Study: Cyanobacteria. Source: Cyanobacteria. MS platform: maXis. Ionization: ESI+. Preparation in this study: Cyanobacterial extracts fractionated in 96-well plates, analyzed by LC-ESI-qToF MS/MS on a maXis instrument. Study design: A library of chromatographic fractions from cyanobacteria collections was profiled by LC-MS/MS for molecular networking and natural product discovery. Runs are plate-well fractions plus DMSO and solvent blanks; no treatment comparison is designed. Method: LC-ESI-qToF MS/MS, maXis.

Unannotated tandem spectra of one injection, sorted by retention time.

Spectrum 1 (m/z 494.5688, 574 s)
**high [above 50% of base peak]** 494.567
**mid [10-50%]** 492.348 492.552
**low [below 10%]** 162.091 226.954 243.946 288.923 491.214 492.294 492.801

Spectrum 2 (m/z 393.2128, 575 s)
**high [above 50% of base peak]** 393.212
**mid [10-50%]** 391.199
**low [below 10%]** 122.100 130.991 158.963 167.035 286.314 306.890 323.063 391.233

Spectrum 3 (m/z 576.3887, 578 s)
**high [above 50% of base peak]** 576.383
**mid [10-50%]** 139.886 309.272 317.978 442.861 450.771 573.424 573.894
**low [below 10%]** 343.185 574.400

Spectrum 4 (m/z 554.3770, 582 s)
**high [above 50% of base peak]** 551.353 551.896 552.354
**mid [10-50%]** 265.963 420.882 430.911 437.146 550.617 551.846 552.398

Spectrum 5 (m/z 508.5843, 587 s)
**high [above 50% of base peak]** 508.580
**low [below 10%]** 93.034 129.990 226.957 232.132 373.710 396.715 437.242 501.338 506.560

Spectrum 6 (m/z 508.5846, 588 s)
**high [above 50% of base peak]** 508.582
**mid [10-50%]** 213.072 506.360
**low [below 10%]** 210.110 255.271 256.298 299.112 371.808 472.756 506.280

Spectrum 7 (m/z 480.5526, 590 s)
**high [above 50% of base peak]** 480.549
**low [below 10%]** 252.851 256.277 264.043 270.315 270.973 291.204 422.315 477.272 478.164

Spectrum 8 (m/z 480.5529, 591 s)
**high [above 50% of base peak]** 480.551
**low [below 10%]** 142.061 200.098 248.133 288.923 337.205 379.935 441.325 443.349 477.343

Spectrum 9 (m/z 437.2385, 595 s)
**high [above 50% of base peak]** 437.235
**mid [10-50%]** 320.862 435.233
**low [below 10%]** 185.888 192.116 203.124 300.993 339.701 358.158 358.685

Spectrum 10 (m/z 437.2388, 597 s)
**high [above 50% of base peak]** 437.234
**mid [10-50%]** 435.208 435.302
**low [below 10%]** 184.891 211.095 312.852 356.160 356.217 394.173 422.265

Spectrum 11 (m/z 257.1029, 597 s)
**high [above 50% of base peak]** 97.101 119.090 133.079 139.080 157.008 186.994 187.060 215.884
**mid [10-50%]** 255.057

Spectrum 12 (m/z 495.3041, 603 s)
**high [above 50% of base peak]** 495.299
**low [below 10%]** 226.952 288.919 362.921 453.784 471.807 492.551 493.225 493.306 493.552

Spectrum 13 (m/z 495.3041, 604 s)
**high [above 50% of base peak]** 495.300
**mid [10-50%]** 226.950
**low [below 10%]** 177.108 359.233 362.927 492.280 492.550 493.232 493.275 493.559

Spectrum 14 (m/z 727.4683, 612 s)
**high [above 50% of base peak]** 184.886 226.953 524.825 592.809 657.373
**mid [10-50%]** 264.916 366.249 642.429 710.636 725.447

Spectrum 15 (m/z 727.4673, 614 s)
**high [above 50% of base peak]** 727.458
**mid [10-50%]** 90.977 226.952 253.881 313.212 396.890 685.447
**low [below 10%]** 147.105 238.903 657.361

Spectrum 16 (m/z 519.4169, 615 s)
**high [above 50% of base peak]** 311.220 491.413 517.219 517.373 519.417
**mid [10-50%]** 270.315 419.333 492.410 496.476 516.336

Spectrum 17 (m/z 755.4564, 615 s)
**high [above 50% of base peak]** 711.380
**mid [10-50%]** 710.389 712.380 713.381
**low [below 10%]** 694.339 695.361 696.377 709.379 752.415 755.454

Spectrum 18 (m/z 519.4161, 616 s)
**high [above 50% of base peak]** 311.221 419.327 517.373 519.408
**mid [10-50%]** 312.224 420.331 485.786 491.409 492.419 503.316

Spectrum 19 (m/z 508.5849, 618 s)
**high [above 50% of base peak]** 508.582
**low [below 10%]** 133.081 200.098 226.947 256.307 265.964 270.315 437.239 441.292 496.817

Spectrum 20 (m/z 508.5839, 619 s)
**high [above 50% of base peak]** 508.581
**low [below 10%]** 202.099 226.947 270.312 306.892 358.366 417.747 427.272 437.240 441.270

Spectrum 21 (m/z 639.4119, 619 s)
**high [above 50% of base peak]** 639.410
**mid [10-50%]** 226.951 319.214 365.263 454.820 569.313 570.315 572.285 637.384 637.464

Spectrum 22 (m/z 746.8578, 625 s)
**high [above 50% of base peak]** 709.380
**mid [10-50%]** 710.382 711.381
**low [below 10%]** 226.953 556.445 653.309 693.352 694.353 713.498 743.430

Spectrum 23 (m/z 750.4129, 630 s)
**high [above 50% of base peak]** 709.380
**mid [10-50%]** 710.383 711.382 712.380
**low [below 10%]** 226.950 693.346 694.336 695.346 713.375 747.898

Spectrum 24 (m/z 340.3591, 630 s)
**high [above 50% of base peak]** 340.356
**mid [10-50%]** 139.832 291.689
**low [below 10%]** 101.888 134.993 204.070 205.876 251.129 261.191 271.080

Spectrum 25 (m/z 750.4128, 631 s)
**high [above 50% of base peak]** 709.379 711.376
**mid [10-50%]** 710.380 712.379
**low [below 10%]** 226.946 693.347 695.345 746.838 747.847 750.404

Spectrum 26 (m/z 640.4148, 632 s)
**high [above 50% of base peak]** 640.408
**mid [10-50%]** 147.063 158.962 226.950 227.058 404.941 569.311 581.585 587.436 620.686

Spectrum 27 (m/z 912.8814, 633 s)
**high [above 50% of base peak]** 494.563
**mid [10-50%]** 226.947 495.567 496.564
**low [below 10%]** 265.957 306.897 307.883 317.902 498.898 553.949

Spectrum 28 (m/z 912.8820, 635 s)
**high [above 50% of base peak]** 494.564 495.565
**mid [10-50%]** 226.951 496.568
**low [below 10%]** 186.122 215.946 441.290 457.187 491.451 664.777

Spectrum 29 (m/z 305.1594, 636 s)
**high [above 50% of base peak]** 305.157
**mid [10-50%]** 303.144
**low [below 10%]** 130.136 212.228 221.062 237.143 260.886 290.895 302.132 303.100

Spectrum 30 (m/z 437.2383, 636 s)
**high [above 50% of base peak]** 437.234
**mid [10-50%]** 301.173
**low [below 10%]** 186.897 214.252 252.882 259.214 307.176 360.358 422.941 434.212

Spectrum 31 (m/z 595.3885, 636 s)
**high [above 50% of base peak]** 595.382
**mid [10-50%]** 173.080 184.887 226.950 252.875 256.969 388.854 442.335 525.285 566.321

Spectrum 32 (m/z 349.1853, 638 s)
**high [above 50% of base peak]** 349.180
**low [below 10%]** 155.983 179.092 216.921 228.955 264.828 346.325 347.051 347.129 347.303

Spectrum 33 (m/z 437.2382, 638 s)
**high [above 50% of base peak]** 437.233
**mid [10-50%]** 184.888 252.873
**low [below 10%]** 198.227 271.159 295.180 308.020 315.144 346.795 435.084

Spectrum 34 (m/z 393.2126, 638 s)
**high [above 50% of base peak]** 393.208
**low [below 10%]** 65.959 149.025 160.983 184.894 226.955 256.777 322.854 361.184 391.190

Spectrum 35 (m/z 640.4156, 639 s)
**high [above 50% of base peak]** 640.413
**mid [10-50%]** 132.984 156.064 158.961 226.951 227.962 263.163 273.115 507.142 507.330

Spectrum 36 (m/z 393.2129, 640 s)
**high [above 50% of base peak]** 149.024 158.963 226.951 256.965 362.695 391.196 391.299
**mid [10-50%]** 205.117 362.181 391.364

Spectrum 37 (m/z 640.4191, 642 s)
**high [above 50% of base peak]** 158.966 226.950 311.313 418.865 442.875 478.206 569.315 575.817 638.380 638.705

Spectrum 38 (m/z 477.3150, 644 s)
**high [above 50% of base peak]** 240.903 249.074 253.145 261.133 290.331 343.136 412.912 419.261 441.790 460.273

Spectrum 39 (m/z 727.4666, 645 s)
**high [above 50% of base peak]** 727.458
**mid [10-50%]** 226.948 265.107 320.866 494.573 524.818 592.802 685.429 714.267
**low [below 10%]** 557.032

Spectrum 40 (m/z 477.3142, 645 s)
**high [above 50% of base peak]** 477.308
**mid [10-50%]** 155.114 196.993 257.103 307.981 405.139 442.317 459.287 475.293 475.795

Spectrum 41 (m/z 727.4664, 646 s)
**high [above 50% of base peak]** 727.460
**mid [10-50%]** 226.952
**low [below 10%]** 133.088 283.897 301.178 327.142 524.819 576.391 685.427 725.494

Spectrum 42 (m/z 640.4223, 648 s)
**high [above 50% of base peak]** 139.073 158.963 208.121 430.916 470.279 498.907 570.307 577.093 620.677 638.787

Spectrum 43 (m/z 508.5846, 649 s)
**high [above 50% of base peak]** 508.580
**low [below 10%]** 226.952 256.296 270.310 306.892 441.293 442.299 443.291 451.789 506.574

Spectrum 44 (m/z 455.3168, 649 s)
**high [above 50% of base peak]** 455.313
**mid [10-50%]** 315.154 388.869
**low [below 10%]** 108.099 150.125 205.925 317.917 331.189 453.210 453.266

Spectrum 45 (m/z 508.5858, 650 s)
**high [above 50% of base peak]** 508.581
**low [below 10%]** 158.964 188.099 226.957 243.940 270.312 437.235 441.293 442.307 506.565

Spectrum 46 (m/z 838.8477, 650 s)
**high [above 50% of base peak]** 226.951
**mid [10-50%]** 75.047 158.969 294.931 362.923 430.917 566.888 634.880 770.837 771.481

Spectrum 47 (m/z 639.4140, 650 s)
**high [above 50% of base peak]** 639.405
**mid [10-50%]** 226.947
**low [below 10%]** 158.962 160.121 294.941 352.393 362.932 401.375 566.897 569.309

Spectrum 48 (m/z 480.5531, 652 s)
**high [above 50% of base peak]** 480.546
**mid [10-50%]** 150.025 441.296 442.303
**low [below 10%]** 149.023 158.962 239.151 254.282 314.212 411.226

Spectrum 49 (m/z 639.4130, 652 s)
**high [above 50% of base peak]** 639.408
**low [below 10%]** 247.161 311.298 327.088 336.929 362.922 389.261 461.794 567.315 620.675

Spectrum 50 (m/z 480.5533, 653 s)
**high [above 50% of base peak]** 441.292
**mid [10-50%]** 149.022 158.963 257.275 315.150 320.858 371.154 397.249 442.297 478.710

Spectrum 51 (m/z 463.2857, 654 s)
**high [above 50% of base peak]** 463.283
**mid [10-50%]** 158.970 226.948 377.137 419.315
**low [below 10%]** 245.013 252.872 377.183 407.199 415.186

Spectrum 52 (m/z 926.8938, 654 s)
**high [above 50% of base peak]** 494.563
**mid [10-50%]** 226.950 495.567 496.576 508.583 510.572
**low [below 10%]** 231.140 388.839 430.916 522.600

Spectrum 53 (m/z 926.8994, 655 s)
**high [above 50% of base peak]** 494.563
**mid [10-50%]** 495.568 496.568 508.580
**low [below 10%]** 174.950 200.954 226.950 492.354 786.558 859.544

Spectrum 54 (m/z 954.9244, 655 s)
**high [above 50% of base peak]** 522.595
**mid [10-50%]** 226.949 455.318 494.566 523.598
**low [below 10%]** 129.988 295.693 473.938 524.607 612.779

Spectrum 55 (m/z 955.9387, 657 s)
**high [above 50% of base peak]** 522.596
**mid [10-50%]** 226.948 430.904 438.506 523.595
**low [below 10%]** 117.089 227.875 404.947 524.607 798.848

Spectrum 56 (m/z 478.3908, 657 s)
**high [above 50% of base peak]** 441.291 459.279 475.806
**mid [10-50%]** 141.166 198.987 243.039 256.265 290.182 476.299 476.479

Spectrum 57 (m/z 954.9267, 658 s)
**high [above 50% of base peak]** 522.596
**mid [10-50%]** 226.953 523.597
**low [below 10%]** 217.103 265.964 294.935 362.926 431.924 446.102 952.966

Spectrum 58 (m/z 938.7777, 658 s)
**high [above 50% of base peak]** 226.951 522.597
**mid [10-50%]** 158.964 430.920 455.306 508.581 509.579 523.603 634.882 770.859

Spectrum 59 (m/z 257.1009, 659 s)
**high [above 50% of base peak]** 257.099
**low [below 10%]** 90.975 113.063 189.089 207.170 239.146 241.151 255.078 255.123 255.149

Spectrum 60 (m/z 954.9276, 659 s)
**high [above 50% of base peak]** 522.598 523.601
**mid [10-50%]** 158.961 226.950 524.603
**low [below 10%]** 122.098 233.173 430.908 494.571 877.238

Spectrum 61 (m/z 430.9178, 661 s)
**high [above 50% of base peak]** 226.952
**mid [10-50%]** 158.964 429.320
**low [below 10%]** 127.144 149.023 177.116 227.958 415.247 428.283 429.227

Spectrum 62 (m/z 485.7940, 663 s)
**high [above 50% of base peak]** 483.352 485.792
**mid [10-50%]** 197.973 265.980 319.135 414.288 418.874 441.159 448.273 483.262

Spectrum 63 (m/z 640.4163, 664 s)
**high [above 50% of base peak]** 640.410
**mid [10-50%]** 226.951 235.131 265.957 283.258 304.971 569.314 637.430 637.556 638.273

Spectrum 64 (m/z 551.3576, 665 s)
**high [above 50% of base peak]** 551.354
**mid [10-50%]** 226.948 467.162 481.263 549.340
**low [below 10%]** 106.945 128.951 158.960 482.273 548.400

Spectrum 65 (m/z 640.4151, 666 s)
**high [above 50% of base peak]** 640.410
**mid [10-50%]** 158.995 271.149 287.145 336.926 439.179 553.311 637.354 637.420 638.505

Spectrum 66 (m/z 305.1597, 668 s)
**high [above 50% of base peak]** 305.156
**mid [10-50%]** 303.140
**low [below 10%]** 150.951 158.960 235.097 279.344 291.060 294.124 303.112 303.242

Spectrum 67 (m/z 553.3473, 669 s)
**high [above 50% of base peak]** 497.276
**mid [10-50%]** 441.213 498.282 551.355
**low [below 10%]** 442.217 499.277 550.624 551.216 551.627 553.352

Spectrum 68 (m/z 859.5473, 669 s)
**high [above 50% of base peak]** 859.536
**mid [10-50%]** 158.968 202.943 362.924 388.861 438.493 439.501 441.299 494.559
**low [below 10%]** 430.220

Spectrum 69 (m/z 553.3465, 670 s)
**high [above 50% of base peak]** 497.275 551.348
**mid [10-50%]** 441.214 498.280 550.622 551.838 553.352
**low [below 10%]** 156.069 226.947 499.280

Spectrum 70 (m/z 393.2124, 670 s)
**high [above 50% of base peak]** 393.208
**mid [10-50%]** 158.960
**low [below 10%]** 153.095 161.188 195.128 256.962 265.960 282.235 325.061 391.198

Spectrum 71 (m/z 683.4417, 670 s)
**high [above 50% of base peak]** 144.100 226.950 242.927 275.129 613.339 681.358 681.437
**mid [10-50%]** 303.149 376.882 681.543

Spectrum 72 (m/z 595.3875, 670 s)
**high [above 50% of base peak]** 497.277 525.285
**mid [10-50%]** 184.889 226.946 362.924 498.278 499.280 550.605 553.329 593.350

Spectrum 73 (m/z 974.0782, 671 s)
**high [above 50% of base peak]** 494.563
**mid [10-50%]** 226.950 362.922 495.564 496.575
**low [below 10%]** 265.960 430.914 523.603 702.860 838.841

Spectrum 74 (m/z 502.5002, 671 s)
**high [above 50% of base peak]** 502.494
**mid [10-50%]** 184.887 226.948 320.865 437.240 465.265
**low [below 10%]** 292.155 458.928 459.274 486.358

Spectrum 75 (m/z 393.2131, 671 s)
**high [above 50% of base peak]** 393.209
**mid [10-50%]** 158.957
**low [below 10%]** 142.060 149.022 226.949 306.164 327.203 390.235 391.105 391.183

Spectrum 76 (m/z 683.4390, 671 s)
**high [above 50% of base peak]** 683.435
**low [below 10%]** 120.985 142.055 144.100 243.936 362.931 430.919 643.615 681.348 681.849

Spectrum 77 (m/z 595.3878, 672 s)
**high [above 50% of base peak]** 595.379
**mid [10-50%]** 226.952 252.872 320.861 456.851 521.614 525.288 592.643 593.373
**low [below 10%]** 317.112

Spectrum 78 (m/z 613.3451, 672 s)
**high [above 50% of base peak]** 613.339
**mid [10-50%]** 136.113 221.084 239.099 266.992 355.071 356.065 357.076 610.191 611.184

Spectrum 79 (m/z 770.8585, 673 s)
**high [above 50% of base peak]** 226.952 362.927 430.910 498.898
**mid [10-50%]** 158.963 469.932 566.887 634.877 702.863 767.675

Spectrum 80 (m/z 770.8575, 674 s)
**high [above 50% of base peak]** 226.952 566.888
**mid [10-50%]** 158.964 265.958 362.919 430.920 469.331 498.906 499.895 549.310

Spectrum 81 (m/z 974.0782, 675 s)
**high [above 50% of base peak]** 494.565
**mid [10-50%]** 226.947 430.914 495.569
**low [below 10%]** 480.522 496.573 523.593 566.900 702.853 838.844

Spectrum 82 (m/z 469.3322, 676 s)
**high [above 50% of base peak]** 469.327
**mid [10-50%]** 129.987 265.961 336.922 466.531 467.272 467.324
**low [below 10%]** 206.900 268.965 467.457

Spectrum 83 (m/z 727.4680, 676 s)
**high [above 50% of base peak]** 727.460
**mid [10-50%]** 226.947
**low [below 10%]** 252.871 253.881 320.878 524.820 646.933 657.346 725.398 725.442

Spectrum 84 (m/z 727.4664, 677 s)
**high [above 50% of base peak]** 727.463
**mid [10-50%]** 158.968 226.950 252.875 671.192 685.429 725.460
**low [below 10%]** 331.216 362.934 725.503

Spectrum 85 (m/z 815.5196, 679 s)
**high [above 50% of base peak]** 815.514
**mid [10-50%]** 194.124 226.950 320.866 376.995 523.603 813.482
**low [below 10%]** 456.315 510.861 769.947

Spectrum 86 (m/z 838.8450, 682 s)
**high [above 50% of base peak]** 226.951
**mid [10-50%]** 158.962 362.924 430.915 498.899 566.885 634.875 702.866 770.850 838.836

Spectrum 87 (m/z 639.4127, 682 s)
**high [above 50% of base peak]** 639.404
**mid [10-50%]** 158.963 569.309 570.313
**low [below 10%]** 226.952 265.966 275.100 337.135 488.877 636.903

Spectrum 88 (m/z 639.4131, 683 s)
**high [above 50% of base peak]** 639.406
**mid [10-50%]** 226.949 301.175 637.399
**low [below 10%]** 141.146 182.163 254.137 285.980 569.316 570.319

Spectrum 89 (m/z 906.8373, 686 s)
**high [above 50% of base peak]** 226.954
**mid [10-50%]** 265.961 294.938 362.922 494.564 498.899 634.880 770.853 903.562 904.574

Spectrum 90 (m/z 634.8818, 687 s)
**high [above 50% of base peak]** 158.963 226.951 362.928 430.914
**mid [10-50%]** 130.170 265.963 363.932 498.908 499.905 569.314

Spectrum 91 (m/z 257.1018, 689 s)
**high [above 50% of base peak]** 257.100
**low [below 10%]** 178.090 186.044 187.061 189.091 190.089 239.149 255.116

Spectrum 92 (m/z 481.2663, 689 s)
**high [above 50% of base peak]** 481.265
**mid [10-50%]** 438.476 441.298 443.320 479.247
**low [below 10%]** 232.126 442.309 464.514 478.302 478.781

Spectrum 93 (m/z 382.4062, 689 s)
**high [above 50% of base peak]** 382.405
**mid [10-50%]** 243.944 342.226
**low [below 10%]** 158.148 158.966 159.161 166.087 226.957 315.206 343.220

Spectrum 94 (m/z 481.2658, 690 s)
**high [above 50% of base peak]** 481.264
**mid [10-50%]** 441.295
**low [below 10%]** 226.247 313.110 374.173 395.247 442.303 478.497 479.212 479.243

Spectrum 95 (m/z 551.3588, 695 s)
**high [above 50% of base peak]** 551.351
**mid [10-50%]** 207.104 226.947 298.352 427.212 481.262 482.277
**low [below 10%]** 186.089 256.963 425.211

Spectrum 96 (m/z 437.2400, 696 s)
**high [above 50% of base peak]** 437.235
**low [below 10%]** 129.985 188.937 265.959 320.862 321.858 382.152 434.281 435.214 435.283

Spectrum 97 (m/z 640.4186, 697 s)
**high [above 50% of base peak]** 640.412
**mid [10-50%]** 90.117 185.086 209.038 226.949 238.094 432.908 447.902 635.477 637.373

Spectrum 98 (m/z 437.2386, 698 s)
**high [above 50% of base peak]** 437.233
**low [below 10%]** 202.897 252.883 300.991 301.166 307.064 315.155 395.091 397.171 434.265

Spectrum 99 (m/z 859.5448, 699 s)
**high [above 50% of base peak]** 859.540
**mid [10-50%]** 158.965 226.948 250.130 290.267 301.205 362.923 439.505 441.290 677.346

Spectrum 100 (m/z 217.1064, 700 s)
**high [above 50% of base peak]** 217.103
**mid [10-50%]** 215.124
**low [below 10%]** 133.090 170.909 172.119 186.131 203.169 214.885 215.090

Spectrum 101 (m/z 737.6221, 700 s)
**high [above 50% of base peak]** 226.947 441.345 737.613
**mid [10-50%]** 265.958 430.917 442.348 515.916 537.930 695.002
**low [below 10%]** 482.310

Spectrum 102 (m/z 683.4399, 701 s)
**high [above 50% of base peak]** 683.433
**mid [10-50%]** 226.945 680.458
**low [below 10%]** 135.083 515.292 522.600 597.309 644.382 681.016 681.388

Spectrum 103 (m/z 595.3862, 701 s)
**high [above 50% of base peak]** 595.381
**mid [10-50%]** 158.961 226.950 294.940 362.918 525.284 593.260
**low [below 10%]** 290.127 327.718 593.377

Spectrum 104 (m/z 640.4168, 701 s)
**high [above 50% of base peak]** 129.988 158.961 226.946 293.217 432.969 515.301 569.318 570.317 636.665 637.392

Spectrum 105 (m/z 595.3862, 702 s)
**high [above 50% of base peak]** 595.380
**mid [10-50%]** 226.950 353.986 525.288 526.278
**low [below 10%]** 112.047 184.894 193.119 265.960 362.923

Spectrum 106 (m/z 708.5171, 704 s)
**high [above 50% of base peak]** 495.266 663.453 708.517
**mid [10-50%]** 226.954 439.203 496.269 551.327 552.330 607.394 664.460

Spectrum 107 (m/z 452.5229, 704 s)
**high [above 50% of base peak]** 452.520
**low [below 10%]** 141.123 175.017 188.099 230.141 242.281 250.119 413.164 413.274 450.258

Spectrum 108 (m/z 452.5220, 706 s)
**high [above 50% of base peak]** 452.518
**low [below 10%]** 120.992 128.146 133.086 216.916 228.270 230.942 257.299 387.240 450.212

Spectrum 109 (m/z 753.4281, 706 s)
**high [above 50% of base peak]** 685.433
**mid [10-50%]** 94.064 226.951 419.259 683.432 686.443 687.441 688.445 710.405
**low [below 10%]** 709.382

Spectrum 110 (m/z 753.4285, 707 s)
**high [above 50% of base peak]** 685.437
**mid [10-50%]** 94.066 158.961 226.949 362.933 419.251 686.438 687.447 753.424
**low [below 10%]** 419.748

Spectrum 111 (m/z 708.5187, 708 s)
**high [above 50% of base peak]** 663.452 708.510
**mid [10-50%]** 495.264 496.267 551.325 607.387 664.455
**low [below 10%]** 439.199 552.327 665.457

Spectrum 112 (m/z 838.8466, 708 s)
**high [above 50% of base peak]** 173.077
**mid [10-50%]** 158.964 226.950 498.903 566.890
**low [below 10%]** 174.082 197.966 362.928 430.909 702.863

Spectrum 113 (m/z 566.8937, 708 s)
**high [above 50% of base peak]** 226.949 362.928
**mid [10-50%]** 158.963 294.935 430.909 431.932 548.557 563.863 565.333 565.341

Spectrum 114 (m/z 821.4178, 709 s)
**high [above 50% of base peak]** 685.430
**mid [10-50%]** 157.082 162.125 226.946 686.435 687.439
**low [below 10%]** 383.271 485.288 702.850 821.416

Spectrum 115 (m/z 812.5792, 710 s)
**high [above 50% of base peak]** 150.126
**mid [10-50%]** 148.110 151.129 226.952 265.959 401.929 430.900 482.825 605.892
**low [below 10%]** 121.098

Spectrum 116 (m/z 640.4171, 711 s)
**high [above 50% of base peak]** 640.410
**mid [10-50%]** 90.972 120.984 158.961 263.159 437.045 470.934 481.259 502.919 569.305

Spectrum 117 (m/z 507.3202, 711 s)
**high [above 50% of base peak]** 507.325
**mid [10-50%]** 301.188 369.091 393.253 411.202 437.238 441.294 459.223 504.513 504.839

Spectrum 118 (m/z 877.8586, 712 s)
**high [above 50% of base peak]** 217.104
**mid [10-50%]** 218.108 226.950
**low [below 10%]** 213.140 215.090 265.959 362.930 569.384 702.884 809.537
